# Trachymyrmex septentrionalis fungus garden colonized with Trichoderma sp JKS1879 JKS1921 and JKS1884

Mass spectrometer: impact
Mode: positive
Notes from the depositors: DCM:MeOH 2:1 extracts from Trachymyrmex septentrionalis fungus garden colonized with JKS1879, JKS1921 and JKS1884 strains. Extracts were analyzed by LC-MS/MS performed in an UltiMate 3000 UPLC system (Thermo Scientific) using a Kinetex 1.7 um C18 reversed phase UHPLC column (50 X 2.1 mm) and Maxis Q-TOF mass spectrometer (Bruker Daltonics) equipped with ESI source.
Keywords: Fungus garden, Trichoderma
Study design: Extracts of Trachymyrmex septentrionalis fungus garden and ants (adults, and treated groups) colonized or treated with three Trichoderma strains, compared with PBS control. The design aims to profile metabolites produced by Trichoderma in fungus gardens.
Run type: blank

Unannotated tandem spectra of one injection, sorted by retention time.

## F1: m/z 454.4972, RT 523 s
300.3252 100
452.5162 61
301.3303 20
282.3179 7
284.3286 3
283.3190 2

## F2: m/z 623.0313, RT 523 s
623.0320 100
540.0049 91
558.0153 36
477.9901 34
475.9917 22
393.9708 21
455.9853 18
415.9709 15
413.9766 14
331.9534 12

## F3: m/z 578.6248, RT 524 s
578.6242 100
576.6418 16
296.3338 7
300.3224 7
239.2402 7
324.3632 6
268.3038 5
562.6055 4
326.3749 4
338.3804 3

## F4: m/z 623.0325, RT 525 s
623.0331 100
540.0059 98
477.9886 46
558.0164 36
475.9943 23
393.9688 22
455.9871 20
415.9715 17
413.9753 16
620.7034 15

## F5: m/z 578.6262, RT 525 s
578.6238 100
576.6465 13
300.3267 10
562.6297 6
326.3712 6
575.6205 5
312.3600 5
296.3306 5
239.2395 5
327.3819 4

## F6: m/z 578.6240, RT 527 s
578.6276 100
576.6409 14
300.3230 9
326.3744 9
324.3580 7
326.3376 6
282.2798 6
111.1178 5
296.3304 5
576.5563 4

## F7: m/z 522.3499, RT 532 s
296.3326 100
268.2985 84
520.5828 68
270.3133 25
269.3031 25
506.5423 17
297.3357 14
272.2907 13
254.0419 13
253.0437 11

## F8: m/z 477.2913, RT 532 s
253.0426 100
309.1077 68
365.1666 17
254.0448 16
271.0517 14
310.1072 11
177.0175 10
474.3460 9
256.3031 8
284.3317 8

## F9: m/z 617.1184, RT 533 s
617.1230 100
301.0595 19
223.0648 15
540.0064 12
224.0639 11
167.9978 11
477.9736 10
225.0548 10
393.9660 9
615.4799 9

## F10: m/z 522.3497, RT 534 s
268.2993 100
520.5754 74
296.3301 67
506.5664 36
270.3161 23
239.2339 16
272.2963 16
284.3343 14
298.3352 14
271.3224 14

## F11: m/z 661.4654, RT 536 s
661.4627 100
489.3513 40
405.2242 19
173.1182 11
195.1014 10
99.0824 8
562.4960 7
124.0855 7
109.1057 7
345.9958 7

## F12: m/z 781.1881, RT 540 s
781.1899 100
184.0755 15
355.0704 13
357.0689 12
299.0624 9
356.0726 9
359.0279 6
361.0258 6
301.0610 6
223.0636 5

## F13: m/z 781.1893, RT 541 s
781.1903 100
355.0700 14
357.0678 12
184.0753 11
356.0706 10
299.0624 9
359.0285 8
300.0629 7
360.0285 6
301.0594 6

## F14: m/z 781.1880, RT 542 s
781.1898 100
184.0751 73
355.0697 18
357.0674 17
299.0640 16
356.0691 14
359.0268 14
300.0616 12
223.0654 11
301.0625 9

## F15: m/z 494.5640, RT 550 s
494.5639 100
187.0396 16
336.8036 8
300.3225 8
242.2822 7
268.2964 6
492.5493 5
256.2973 4
301.3224 4
109.1049 4

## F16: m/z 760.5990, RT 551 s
184.0750 100
498.3778 17
575.5023 9
236.1511 8
499.3849 7
480.3698 7
185.0801 5
577.5217 4
576.5084 4
505.3439 3

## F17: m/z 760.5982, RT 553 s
184.0742 100
760.6033 29
498.3788 28
575.5002 8
236.1482 7
499.3830 7
706.6325 5
239.2368 5
185.0743 5
576.5151 5

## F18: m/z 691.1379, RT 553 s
691.1380 100
223.0644 9
225.0514 8
355.0702 8
300.0605 7
299.0619 5
358.0733 5
357.0571 4
301.0590 4
356.0691 4

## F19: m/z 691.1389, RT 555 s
691.1391 100
299.0616 12
223.0637 8
357.0739 8
225.0582 7
300.0617 6
355.0661 6
225.0445 5
301.0574 5
358.0656 4

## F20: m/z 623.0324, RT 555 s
623.0298 100
540.0056 96
477.9863 35
558.0150 26
393.9687 26
620.7028 24
475.9919 23
455.9864 18
415.9693 16
413.9785 14

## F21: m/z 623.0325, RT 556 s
540.0065 100
623.0321 97
477.9890 46
475.9949 33
558.0204 33
393.9705 32
620.7101 29
455.9850 27
331.9524 15
541.0123 15

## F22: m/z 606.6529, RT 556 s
606.6556 100
352.3874 15
296.3300 8
323.3303 7
267.2638 6
590.6621 5
299.0658 3
284.3238 3
591.6583 3
604.6677 3

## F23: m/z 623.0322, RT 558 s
540.0046 100
623.0320 99
477.9865 44
558.0150 31
475.9927 28
393.9704 25
620.7012 21
455.9877 21
415.9706 20
413.9758 19

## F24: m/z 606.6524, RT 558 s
606.6565 100
299.0639 10
323.3293 9
352.3943 9
296.3310 8
590.6591 7
338.3737 5
267.2619 5
604.6718 5
225.0478 5

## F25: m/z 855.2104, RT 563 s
855.2081 100
355.0682 21
357.0662 18
356.0668 16
299.0592 11
359.0262 10
300.0608 8
223.0619 7
301.0590 7
361.0251 6

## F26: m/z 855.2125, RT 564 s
855.2033 100
355.0664 15
356.0659 14
357.0656 13
299.0601 11
359.0263 7
300.0608 6
360.0234 6
223.0638 6
361.0231 5

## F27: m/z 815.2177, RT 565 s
355.0699 100
299.0609 76
239.0959 66
167.0574 49
359.0275 40
225.0421 31
285.0121 24
300.0640 23
356.0693 22
344.9765 16

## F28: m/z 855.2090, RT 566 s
855.2106 100
355.0699 29
356.0694 18
299.0646 17
357.0695 17
359.0287 14
361.0245 10
285.0102 9
300.0623 9
223.0661 8

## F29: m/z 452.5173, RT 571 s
452.5187 100
300.3264 58
301.3293 6
356.3913 6
200.2359 4
282.3128 3
228.2636 2
284.3362 2
256.3036 2
284.3158 1

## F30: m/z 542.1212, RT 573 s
542.1211 100
539.6183 6
538.6180 4
301.0560 4
167.0583 3
300.3249 2
302.0601 2
301.3390 2
256.2615 2
540.5319 1

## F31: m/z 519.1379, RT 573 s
299.0610 100
167.0585 33
344.9734 23
300.0546 22
301.0603 15
282.0488 14
281.0528 13
223.0622 11
283.0285 11
225.0426 11

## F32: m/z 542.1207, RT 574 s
542.1190 100
538.6129 19
539.6191 17
301.3313 14
300.3257 10
311.2910 8
256.2650 7
302.0639 6
167.0574 6
300.0701 5

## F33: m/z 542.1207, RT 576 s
538.6180 100
539.6217 84
301.3292 60
542.1206 58
300.3249 50
256.2648 25
311.2977 19
282.2883 18
302.3434 13
540.5272 13

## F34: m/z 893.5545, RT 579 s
539.2421 100
540.2468 26
893.5670 17
616.2682 12
615.2665 8
541.2453 6
584.2172 4
563.2352 3
675.3411 3
293.2498 3

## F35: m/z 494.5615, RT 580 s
494.5634 100
381.8069 10
296.3305 10
492.5516 9
336.8077 7
240.2626 7
426.7931 7
318.7910 7
356.3833 7
285.8346 6

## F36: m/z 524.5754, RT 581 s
522.5923 100
524.5732 78
268.2987 48
296.3307 40
506.5680 16
282.3128 12
272.2950 12
297.3361 9
269.3036 9
300.3292 8

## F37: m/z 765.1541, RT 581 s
765.1560 100
299.0615 19
223.0637 14
357.0687 13
356.0700 12
355.0685 10
301.0610 9
225.0608 8
300.0656 8
373.0876 7

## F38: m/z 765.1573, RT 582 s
765.1573 100
355.0727 29
299.0606 21
223.0646 17
300.0635 16
356.0677 14
225.0504 13
371.0995 10
224.0620 10
357.0661 9

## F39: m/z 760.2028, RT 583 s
299.0639 100
355.0677 73
223.0649 68
225.0444 46
184.0752 37
359.0263 35
285.0099 29
356.0736 27
300.0608 26
357.0699 21

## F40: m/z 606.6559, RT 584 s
606.6508 100
296.3295 15
352.3889 12
604.6809 9
590.6734 6
323.3324 6
95.0899 5
354.3701 4
109.1077 4
285.3264 4

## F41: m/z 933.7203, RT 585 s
845.6273 100
846.6309 56
933.7176 52
915.7125 49
916.7117 31
653.4755 30
764.5834 24
680.4957 23
335.2184 22
621.4911 21

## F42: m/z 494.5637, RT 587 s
494.5619 100
336.8010 13
492.5458 12
300.3296 7
338.3765 6
282.3120 6
226.8968 6
284.3240 5
340.4021 5
186.2179 4

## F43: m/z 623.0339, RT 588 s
540.0028 100
620.7032 57
623.0283 53
477.9875 32
475.9909 29
558.0082 28
393.9693 22
413.9734 20
415.9657 17
455.9865 16

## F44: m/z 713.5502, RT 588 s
433.3047 100
713.5461 31
434.3106 27
435.3125 5
378.3180 4
710.5829 3
696.5257 3
710.4628 3
461.2001 3
451.3134 2

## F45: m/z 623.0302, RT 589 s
623.0302 100
540.0057 87
620.7070 73
477.9888 44
558.0199 41
413.9758 25
475.9877 25
455.9869 23
415.9717 20
393.9693 18

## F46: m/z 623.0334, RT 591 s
540.0064 100
623.0312 99
620.7018 62
477.9895 53
558.0186 25
415.9711 22
455.9829 21
475.9973 19
393.9740 18
351.9614 12

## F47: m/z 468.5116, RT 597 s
356.3887 100
338.3730 64
466.5299 44
357.3971 35
340.3910 26
339.3786 11
212.2359 11
282.2336 8
239.1854 8
240.2681 7

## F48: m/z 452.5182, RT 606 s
452.5172 100
300.3269 11
284.3347 6
200.2390 2
144.1825 2
285.3294 2
282.3131 1
366.4115 1
256.3034 1
96.9295 1

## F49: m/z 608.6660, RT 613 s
606.6526 100
608.6669 74
239.0949 19
296.3304 18
355.0692 18
299.0605 15
352.3902 14
167.0594 10
285.0130 7
356.0680 5

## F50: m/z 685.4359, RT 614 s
685.4351 100

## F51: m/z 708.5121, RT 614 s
495.2650 100
551.3283 97
607.3930 69
663.4542 39
552.3325 34
608.3965 30
496.2696 29
439.2044 19
664.4587 17
609.4009 7

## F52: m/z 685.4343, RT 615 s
685.4345 100
685.2601 1

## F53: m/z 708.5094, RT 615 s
495.2650 100
551.3271 87
607.3900 72
663.4520 41
552.3286 36
496.2682 31
608.3954 26
664.4615 18
439.2024 14
553.3372 12

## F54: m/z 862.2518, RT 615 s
355.0676 100
237.0800 63
359.0220 45
371.0945 25
299.0640 25
223.0659 21
356.0658 17
429.0903 17
285.0081 16
445.1188 16

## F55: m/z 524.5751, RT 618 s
522.5973 100
524.5720 70
296.3317 46
268.3010 44
269.3089 15
300.3286 11
506.5583 11
507.5703 10
370.3722 9
239.2348 9

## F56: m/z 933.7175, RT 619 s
805.5953 100
806.5963 45
525.3542 19
807.6051 12
933.7081 10
804.5916 10
693.5023 9
653.4363 9
711.4782 9
207.0978 8

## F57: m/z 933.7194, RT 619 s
805.5971 100
806.6001 66
525.3519 18
807.5994 18
207.0965 9
375.2217 9
693.4991 8
597.3698 7
808.6149 7
622.4855 6

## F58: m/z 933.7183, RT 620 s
805.5929 100
806.5964 68
807.5931 23
525.3579 20
526.3559 12
207.0963 10
621.4927 8
804.5936 7
305.1325 7
933.7180 6

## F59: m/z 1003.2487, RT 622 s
1003.2454 100
355.0681 62
359.0290 36
356.0709 31
357.0647 28
299.0599 24
371.0988 22
372.0992 20
373.0947 18
223.0626 15

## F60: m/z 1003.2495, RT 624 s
1003.2495 100
355.0704 75
356.0702 42
357.0697 38
371.1020 35
299.0630 32
359.0265 30
372.0997 25
430.0858 22
429.0859 20

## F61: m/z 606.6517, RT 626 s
606.6534 100
296.3253 18
352.3919 12
267.2734 6
604.6371 6
355.0688 5
590.6633 5
300.2860 5
323.3331 5
604.6862 5

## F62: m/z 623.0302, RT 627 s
620.7036 100
540.0074 62
623.0383 59
477.9905 31
282.2763 30
300.2838 24
393.9712 22
475.9964 22
455.9815 19
413.9772 18

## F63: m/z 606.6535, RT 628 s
606.6544 100
296.3317 13
352.3911 10
267.2672 6
604.6256 6
282.3211 4
591.6650 4
282.2797 4
323.3301 4
604.6797 4

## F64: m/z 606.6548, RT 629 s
606.6530 100
352.3939 17
604.6301 7
296.3315 6
300.3220 6
299.0628 6
323.3353 5
268.2631 4
356.3918 4
590.6637 4

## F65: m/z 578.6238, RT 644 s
578.6208 100
300.3234 65
296.3300 11
576.6414 10
324.3377 9
324.3665 9
328.3527 8
270.3148 8
295.3032 8
301.3209 8

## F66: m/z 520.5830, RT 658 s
520.5785 100
268.3012 81
296.3263 55
284.3256 52
270.3181 43
267.2644 34
282.3131 24
137.0470 23
193.1913 22
298.3397 21

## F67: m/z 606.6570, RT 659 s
606.6532 100
296.3335 11
352.4023 8
267.2691 7
323.3368 7
604.6777 6
268.2688 5
590.6603 4
353.3915 4
324.3330 3

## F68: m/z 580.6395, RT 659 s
300.3247 100
578.6447 81
580.6366 73
301.3257 20
352.3915 19
268.2696 13
295.3019 11
562.6193 11
328.3596 9
324.3624 8

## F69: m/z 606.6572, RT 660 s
606.6545 100
267.2653 9
296.3269 8
352.3917 7
284.3281 6
356.3785 4
604.6705 4
590.6510 4
370.3691 3
353.4019 3

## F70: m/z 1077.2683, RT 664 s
355.0689 100
357.0666 70
299.0643 61
371.0970 55
373.0916 54
429.0880 52
1077.2678 52
356.0691 44
359.0244 43
445.1169 37

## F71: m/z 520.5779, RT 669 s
520.5840 100
267.2719 66
268.2937 63
284.3236 44
270.3156 40
271.3230 39
296.3285 39
272.3130 26
517.3743 25
212.2182 21

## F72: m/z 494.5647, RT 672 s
494.5636 100
300.3280 29
492.5506 11
284.3294 8
301.3257 6
282.3192 5
365.1829 5
216.2270 5
242.2870 5
324.3260 5

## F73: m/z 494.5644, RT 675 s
494.5629 100
300.3280 40
284.3293 14
301.3250 9
492.5602 6
268.2924 5
283.3167 5
286.8185 4
280.2673 4
240.2672 4

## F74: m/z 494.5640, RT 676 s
494.5628 100
300.3309 37
296.3363 10
282.3200 9
284.3327 9
301.3247 7
268.3040 4
212.2346 4
184.2066 4
321.1411 4

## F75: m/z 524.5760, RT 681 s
522.5961 100
524.5725 88
296.3315 45
268.2982 27
297.3362 11
354.3627 9
506.5628 8
269.3045 8
272.2982 7
328.3581 7

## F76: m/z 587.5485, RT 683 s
587.5459 100
585.6259 3
584.6029 3
177.0729 3
311.2947 2
228.9790 2
340.3978 2

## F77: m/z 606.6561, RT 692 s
606.6535 100
296.3285 13
352.3953 7
323.3307 6
591.6517 4
340.3921 4
267.2725 4
298.3493 4
282.2849 4
328.3571 4

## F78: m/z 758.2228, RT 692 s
299.0591 100
359.0263 59
239.0945 55
167.0572 44
355.0682 43
225.0438 34
415.0359 32
300.0623 24
429.0887 23
301.0599 21

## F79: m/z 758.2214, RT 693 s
299.0608 100
167.0565 59
239.0954 54
359.0297 54
300.0598 32
355.0711 30
360.0249 27
415.0377 23
225.0445 21
429.0893 15

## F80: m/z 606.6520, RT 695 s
606.6550 100
352.3925 11
296.3326 11
604.6417 7
267.2668 6
323.3300 5
604.6843 4
590.6492 4
300.3167 3
282.3127 3

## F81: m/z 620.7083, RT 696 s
620.7032 100
539.9982 21
477.9910 15
455.9821 11
393.9644 10
618.6943 8
284.3250 7
604.6378 7
558.0309 7
475.9945 6

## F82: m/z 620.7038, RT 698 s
620.7059 100
540.0024 28
477.9945 11
618.6769 10
282.2719 10
475.9853 9
558.0299 8
338.3781 8
478.9939 7
393.9788 7

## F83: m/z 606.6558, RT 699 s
606.6553 100
267.2701 14
352.4027 8
296.3317 8
604.6655 6
284.3317 6
353.3924 5
590.6576 5
300.3235 4
590.6289 4

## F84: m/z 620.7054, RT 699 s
620.7059 100
455.9862 23
540.0162 22
475.9950 18
558.0179 16
477.9877 10
168.0023 9
323.3386 8
602.0270 7
331.0073 7

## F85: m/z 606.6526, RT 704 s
606.6537 100
296.3307 13
604.6294 7
284.3291 5
268.2658 5
604.6655 5
356.3860 4
282.3175 4
298.3420 3
329.3671 3

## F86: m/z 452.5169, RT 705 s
452.5154 100
328.3575 41
282.3167 11
300.3254 11
200.2391 11
330.3656 8
284.3331 7
356.3936 6
430.3672 6
384.4326 5

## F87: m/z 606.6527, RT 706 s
606.6547 100
352.3951 13
323.3283 10
296.3326 10
267.2617 7
284.3319 6
338.3835 5
604.6643 5
353.4012 4
356.3881 4

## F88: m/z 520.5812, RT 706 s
282.3110 100
520.5786 87
267.2724 68
268.2992 56
506.5476 40
251.1399 37
123.0416 34
518.5648 34
296.3327 33
518.5262 31

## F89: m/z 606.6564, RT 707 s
606.6545 100
296.3334 13
267.2689 11
323.3288 10
353.4026 8
604.6401 6
352.3968 6
328.3549 4
268.2703 4
591.6672 3

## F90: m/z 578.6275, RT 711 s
578.6238 100
300.3258 61
296.3256 17
562.6252 14
270.3161 12
267.2638 12
576.6337 12
324.3667 9
301.3312 9
97.1058 8

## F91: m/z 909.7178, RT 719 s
781.5923 100
782.5997 52
783.5989 17
909.7109 11
207.1003 11
780.5893 9
525.3444 8
502.3675 8
654.4761 7
501.3802 6

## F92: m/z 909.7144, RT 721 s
781.5938 100
782.6036 64
783.5931 16
597.4916 14
525.3499 11
207.0973 10
909.7199 10
501.3495 8
629.4269 7
502.3513 7

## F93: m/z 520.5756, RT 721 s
520.5781 100
270.3119 35
296.3358 29
328.3569 25
268.3042 21
239.2375 20
282.3109 19
518.3757 17
212.2434 16
271.3155 15

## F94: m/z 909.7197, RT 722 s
781.6019 100
782.5961 72
909.7193 19
783.6225 19
783.5937 17
525.3617 15
780.5943 14
501.2933 7
575.4841 7
207.1061 7

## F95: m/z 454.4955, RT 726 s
300.3246 100
452.5172 38
301.3295 9
282.3138 7
302.3272 4
284.3363 2
187.0362 2
243.9975 2
333.2440 2
226.9001 2

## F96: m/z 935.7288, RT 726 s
807.6133 100
808.6155 80
935.7330 22
207.0987 19
809.6190 15
195.0643 14
601.5046 12
335.2128 11
527.3772 10
525.3475 9

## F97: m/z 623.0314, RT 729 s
623.0324 100
540.0067 97
477.9862 58
558.0180 34
620.7062 30
455.9841 24
393.9680 22
413.9760 22
475.9952 21
415.9687 17

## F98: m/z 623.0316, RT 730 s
540.0061 100
623.0345 94
558.0149 42
477.9900 31
620.7070 21
393.9699 21
413.9835 20
415.9720 19
455.9819 18
475.9969 16

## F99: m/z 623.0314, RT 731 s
540.0073 100
623.0332 100
477.9880 40
558.0213 33
455.9848 26
475.9944 22
393.9707 22
415.9704 19
413.9769 15
541.0097 14

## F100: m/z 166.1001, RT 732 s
124.0904 100
125.0927 14
107.0662 11
123.0969 4
148.0868 3
139.1303 3
95.0492 2
120.0847 2
113.1118 2
